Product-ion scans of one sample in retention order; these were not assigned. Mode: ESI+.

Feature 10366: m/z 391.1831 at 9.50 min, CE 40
- 50-100%: 323.1956
- 5-20%: 324.1990
- 0-5%: 90.9771

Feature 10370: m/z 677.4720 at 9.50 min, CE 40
- 50-100%: 323.1957
- 5-20%: 104.1064 / 202.1517 / 280.8616 / 300.9622 / 538.3467
- 0-5%: 64.9781 / 117.0950

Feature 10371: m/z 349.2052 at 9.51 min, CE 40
- 50-100%: 317.1785
- 5-20%: 56.9644 / 318.1766 / 321.2459 / 335.1890 / 336.2237
- 0-5%: 110.9738

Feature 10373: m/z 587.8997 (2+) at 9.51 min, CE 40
- 50-100%: 319.1943 / 337.2049 / 502.3290
- 20-50%: 86.0970 / 410.7618
- 5-20%: 125.0000 / 163.0155 / 213.3441 / 213.3832 / 320.1984 / 338.2091 / 351.2203 / 411.2630 / 443.2544 / 503.3327 / 519.3262
- 0-5%: 95.0860 / 184.0744

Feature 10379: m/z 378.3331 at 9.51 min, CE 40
- 50-100%: 300.9358 / 300.9797

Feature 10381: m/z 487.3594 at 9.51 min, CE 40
- 50-100%: 487.3604
- 0-5%: 90.9771 / 136.9313 / 142.9386 / 154.9425 / 172.9528 / 210.9684 / 220.9354 / 288.9225 / 300.9605 / 305.1579 / 350.8912 / 455.1827 / 473.1983

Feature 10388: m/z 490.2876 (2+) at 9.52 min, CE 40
- 50-100%: 350.1668 / 490.2866
- 20-50%: 319.1944 / 337.2050
- 5-20%: 73.0290 / 81.0705 / 85.0289 / 95.0860 / 97.0288 / 98.9758 / 110.9755 / 158.9967 / 170.9964 / 219.0520 / 320.1987 / 350.6684
- 0-5%: 69.0705 / 91.0394 / 109.1012 / 128.9858 / 143.0014 / 147.0311 / 219.0182 / 321.0504 / 337.2724 / 338.2094 / 351.2207

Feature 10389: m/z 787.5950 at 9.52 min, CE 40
- 50-100%: 184.0734
- 20-50%: 86.0970 / 125.0000 / 185.0770
- 5-20%: 87.1002 / 186.0780 / 787.5953
- 0-5%: 60.0815 / 127.0040

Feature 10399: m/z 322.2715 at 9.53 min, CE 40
- 50-100%: 322.2715
- 0-5%: 300.9624

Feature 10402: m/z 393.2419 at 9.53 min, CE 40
- 50-100%: 319.1945 / 337.2049
- 20-50%: 56.9655
- 5-20%: 110.9756 / 300.9590 / 320.1981 / 338.2088 / 351.2202
- 0-5%: 325.2023

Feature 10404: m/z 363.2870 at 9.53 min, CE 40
- 50-100%: 336.2209
- 20-50%: 84.9602 / 90.9771 / 318.2104 / 363.2884
- 5-20%: 56.9655 / 158.9642 / 226.9515 / 316.1948 / 334.2048
- 0-5%: 109.9915

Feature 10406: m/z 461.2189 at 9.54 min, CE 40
- 50-100%: 387.1820
- 20-50%: 198.9890
- 5-20%: 73.0474 / 90.9772 / 91.0576 / 97.0263 / 124.9376 / 167.0555 / 214.0349 / 214.0731 / 300.9663 / 324.1996 / 325.2036 / 359.0269 / 429.0889
- 0-5%: 81.0705 / 323.1951 / 387.2392 / 388.1862 / 415.2088 / 430.0894

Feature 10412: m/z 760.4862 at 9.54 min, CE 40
- 50-100%: 184.0732
- 20-50%: 86.0969
- 5-20%: 124.9999

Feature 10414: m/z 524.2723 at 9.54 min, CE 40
- 50-100%: 463.2195 / 524.2723
- 20-50%: 124.9377 / 167.9798 / 184.0737
- 5-20%: 62.9825 / 86.0970 / 125.0001 / 185.0769 / 185.9906 / 186.0778
- 0-5%: 142.9480 / 464.2218

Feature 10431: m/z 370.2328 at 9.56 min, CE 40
- 50-100%: 73.0475 / 90.9772 / 302.2458
- 20-50%: 91.0579 / 268.9776 / 285.0098 / 300.9474 / 355.0701
- 5-20%: 107.0524 / 267.0000 / 300.9893 / 303.2485
- 0-5%: 299.0611

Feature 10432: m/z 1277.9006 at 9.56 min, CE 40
- 50-100%: 184.0734
- 20-50%: 125.0000 / 782.5687
- 5-20%: 104.1074 / 496.3397 / 1277.9038
- 0-5%: 98.9846

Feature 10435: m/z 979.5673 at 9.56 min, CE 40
- 50-100%: 979.5728
- 5-20%: 300.9761 / 319.1936 / 711.7787
- 0-5%: 108.8439 / 158.9965 / 337.2041 / 346.1255 / 523.2550 / 717.3353

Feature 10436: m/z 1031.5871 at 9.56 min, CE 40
- 50-100%: 300.9721 / 963.6108
- 20-50%: 710.7832
- 5-20%: 94.9675 / 107.9236 / 225.0896 / 350.2293 / 521.3099 / 744.4766

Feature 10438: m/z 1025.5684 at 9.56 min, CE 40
- 50-100%: 213.7900
- 20-50%: 300.9716 / 319.1949 / 337.2050 / 717.3334
- 5-20%: 98.9757 / 110.9757 / 131.0015 / 158.9964 / 213.7676 / 293.0551 / 455.1030 / 979.5547

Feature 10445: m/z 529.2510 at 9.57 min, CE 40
- 50-100%: 198.9743 / 529.2511
- 5-20%: 124.9376 / 216.9850 / 437.2049
- 0-5%: 104.1072

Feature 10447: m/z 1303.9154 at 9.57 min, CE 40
- 50-100%: 184.0736
- 5-20%: 125.0000 / 213.7831 / 522.3562 / 782.5694 / 1303.9205
- 0-5%: 98.9844 / 104.1073

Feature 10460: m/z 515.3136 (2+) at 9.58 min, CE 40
- 50-100%: 104.1073 / 515.3137
- 5-20%: 86.0970 / 180.9575 / 184.0735 / 198.9677 / 478.3286 / 485.7762
- 0-5%: 162.9467 / 926.5225

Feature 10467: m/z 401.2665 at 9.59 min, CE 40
- 50-100%: 401.2653
- 0-5%: 86.0970 / 123.0437 / 135.0026 / 233.1532 / 300.9684 / 341.2434 / 354.3545

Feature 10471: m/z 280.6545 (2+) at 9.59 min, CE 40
- 50-100%: 69.0706 / 81.0705 / 95.0860 / 245.2264 / 263.2371
- 20-50%: 55.0550 / 67.0550 / 83.0861 / 97.1016 / 109.1015 / 123.1170 / 215.1121
- 5-20%: 57.0706 / 93.0704 / 100.0760 / 107.0859 / 114.0916 / 119.0858 / 121.1015 / 128.1072 / 133.1014 / 135.1168 / 137.1324 / 147.1171 / 149.1327 / 163.1478 / 165.1638 / 264.2406

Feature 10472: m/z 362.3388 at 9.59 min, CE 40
- 50-100%: 90.9771 / 158.9642
- 20-50%: 226.9517 / 362.3412
- 5-20%: 215.0874
- 0-5%: 215.1262

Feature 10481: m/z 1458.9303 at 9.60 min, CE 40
- 50-100%: 518.3217
- 20-50%: 104.1074 / 459.2481
- 5-20%: 146.9817 / 313.2734 / 519.3240
- 0-5%: 300.9806

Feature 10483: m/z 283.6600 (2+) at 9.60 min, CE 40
- 50-100%: 267.6469
- 20-50%: 104.1073 / 129.5244 / 148.5321 / 157.5375 / 184.0735 / 268.1487 / 276.6523
- 5-20%: 56.9655 / 57.0706 / 86.0970 / 112.9913 / 120.5193 / 131.0016 / 138.5296 / 164.5454 / 210.9679 / 258.6420 / 283.6601 / 313.2046
- 0-5%: 125.0000 / 180.9574 / 240.0996 / 277.1539 / 288.1606

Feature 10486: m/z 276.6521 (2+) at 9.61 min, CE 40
- 50-100%: 215.4290
- 20-50%: 104.1070 / 150.0493 / 157.5370 / 215.4038 / 267.6472 / 300.9714
- 5-20%: 54.3974 / 57.0706 / 59.7397 / 62.3920 / 62.3951 / 71.0863 / 95.0855 / 109.3218 / 114.0915 / 114.1279 / 118.8753 / 121.1020 / 129.5246 / 136.6901 / 148.5313 / 150.5487 / 184.0738 / 431.3620 / 487.3000 / 511.5237 / 515.2601

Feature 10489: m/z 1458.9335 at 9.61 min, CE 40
- 50-100%: 104.1074 / 518.3217
- 20-50%: 459.2483
- 5-20%: 146.9818 / 313.2735 / 519.3254

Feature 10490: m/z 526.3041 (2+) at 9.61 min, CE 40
- 50-100%: 104.1073
- 20-50%: 845.4013
- 5-20%: 86.0970 / 180.9573 / 203.0082 / 262.0818 / 846.4050
- 0-5%: 198.9680 / 577.1628 / 948.5023

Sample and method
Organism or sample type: Triticum aestivum
Mass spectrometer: Thermo Q Exactive HF-X Orbitrap
Sample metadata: method: positive polarity, C18; material: grain; extract: 80% methanol; strain: Zhengmai 7698; chromatography: Reversed phase; Thermo Hypersil GOLD C18 (100 x 2.1mm, 1.9um); cultivar: ZM7698
Title: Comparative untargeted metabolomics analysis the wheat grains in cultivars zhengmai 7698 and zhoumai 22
